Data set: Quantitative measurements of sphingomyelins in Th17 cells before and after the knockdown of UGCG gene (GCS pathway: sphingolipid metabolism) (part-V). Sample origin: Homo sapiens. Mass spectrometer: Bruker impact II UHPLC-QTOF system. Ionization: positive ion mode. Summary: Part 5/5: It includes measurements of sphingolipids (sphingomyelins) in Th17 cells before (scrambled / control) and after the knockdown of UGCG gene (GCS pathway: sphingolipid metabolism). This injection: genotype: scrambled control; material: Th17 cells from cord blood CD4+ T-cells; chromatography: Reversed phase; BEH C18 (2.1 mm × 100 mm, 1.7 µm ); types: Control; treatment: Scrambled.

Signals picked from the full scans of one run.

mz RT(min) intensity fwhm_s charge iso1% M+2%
1000.460 5.78 8.4e2 4 - - -
569.496 5.78 8.2e2 33 - - -
852.421 5.79 5.2e3 5 1 45 65
878.434 5.79 4.1e3 11 1 48 -
826.507 5.79 3.8e3 5 1 51 56
826.414 5.79 2.2e3 4 - - -
876.382 5.79 2.2e3 4 1 45 102
691.570 5.79 2.1e3 4 1 55 -
870.402 5.79 2.0e3 10 1 58 -
829.466 5.79 2.0e3 6 - - -
706.874 5.79 2.0e3 3 - - -
828.413 5.79 1.9e3 4 - - -
786.477 5.79 1.6e3 4 - - -
868.352 5.79 1.4e3 4 - - -
706.789 5.79 1.3e3 5 - - -
706.952 5.79 1.2e3 4 - - -
948.463 5.79 1.2e3 10 - - -
866.354 5.79 1.2e3 3 - - -
750.500 5.79 9.9e2 3 - - -
705.980 5.79 9.8e2 5 - - -
931.448 5.79 7.5e2 4 - - -
729.018 5.80 4.8e3 3 - - -
732.756 5.80 4.6e3 4 1 33 -
902.397 5.80 2.3e3 10 1 51 86
707.396 5.80 2.2e3 4 - - -
706.316 5.80 2.2e3 5 2 62 -
827.470 5.80 1.6e3 4 - - -
733.329 5.80 1.3e3 6 - - -
732.983 5.80 1.3e3 4 - - -
707.335 5.80 1.3e3 6 - - -
849.607 5.80 1.3e3 11 - - -
706.032 5.80 1.1e3 5 - - -
900.575 5.80 1.1e3 4 - - -
748.989 5.80 1.1e3 2 2 98 -
707.925 5.80 9.1e2 4 - - -
788.476 5.80 8.9e2 4 - - -
837.539 5.80 8.1e2 3 - - -
520.506 5.80 3.4e3 3 1 38 -
538.517 5.80 2.3e3 3 - - -
908.482 5.80 2.3e3 11 - - -
733.422 5.80 2.0e3 7 3 74 -
732.891 5.80 2.0e3 8 - - -
855.482 5.80 1.9e3 5 1 55 -
853.484 5.80 1.8e3 9 - - -
732.252 5.80 1.7e3 5 - - -
854.475 5.80 1.5e3 7 - - -
733.372 5.80 1.4e3 4 - - -
790.599 5.80 1.4e3 9 1 57 -
764.586 5.80 1.4e3 4 - - -
733.053 5.80 1.3e3 8 - - -
897.440 5.80 1.3e3 5 - - -
707.011 5.80 1.2e3 4 - - -
761.511 5.80 1.2e3 15 - - -
706.121 5.80 1.2e3 5 - - -
923.455 5.80 1.2e3 10 1 72 -
841.473 5.80 1.1e3 7 - - -
706.067 5.80 1.1e3 4 - - -
815.454 5.80 1.1e3 2 - - -
918.526 5.80 9.8e2 10 - - -
580.489 5.81 1.5e3 5 - - -
732.841 5.81 1.4e3 7 - - -
733.024 5.81 1.4e3 7 - - -
706.137 5.81 1.3e3 4 - - -
532.466 5.81 1.3e3 3 - - -
733.226 5.81 1.2e3 7 - - -
818.601 5.81 1.1e3 4 - - -
733.195 5.81 1.1e3 4 - - -
733.285 5.81 1.0e3 5 - - -
734.870 5.81 9.6e2 3 - - -
714.172 5.81 8.8e2 5 - - -
492.475 5.82 2.3e3 4 - - -
409.379 5.82 1.6e3 3 - - -
705.818 5.82 8.7e2 4 - - -
727.036 5.83 1.8e3 3 - - -
554.453 5.83 1.4e3 4 - - -
850.108 5.83 1.4e3 6 3 99 -
757.496 5.83 8.6e2 2 - - -
792.584 5.84 3.7e3 7 - - -
678.539 5.85 3.0e3 4 1 43 -
920.384 5.85 1.4e3 10 - - -
841.423 5.85 1.4e3 4 - - -
804.488 5.85 1.3e3 7 1 65 -
873.419 5.85 1.3e3 6 - - -
502.495 5.85 1.2e3 4 - - -
875.418 5.85 9.8e2 4 - - -
830.460 5.85 9.8e2 7 - - -
704.691 5.85 8.4e2 4 - - -
747.017 5.85 7.8e2 2 - - -
788.516 5.85 5.5e3 5 1 48 18
809.514 5.85 4.6e3 4 1 64 -
877.500 5.85 4.6e3 5 1 55 28
828.457 5.85 2.1e3 9 - - -
849.453 5.85 2.0e3 4 1 67 83
823.454 5.85 2.0e3 2 1 60 104
657.401 5.85 1.9e3 5 1 55 64
753.051 5.85 1.7e3 4 2 91 -
901.464 5.85 1.6e3 4 1 55 47
865.388 5.85 1.5e3 4 - - -
832.472 5.85 1.4e3 5 - - -
839.426 5.85 1.4e3 4 - - -
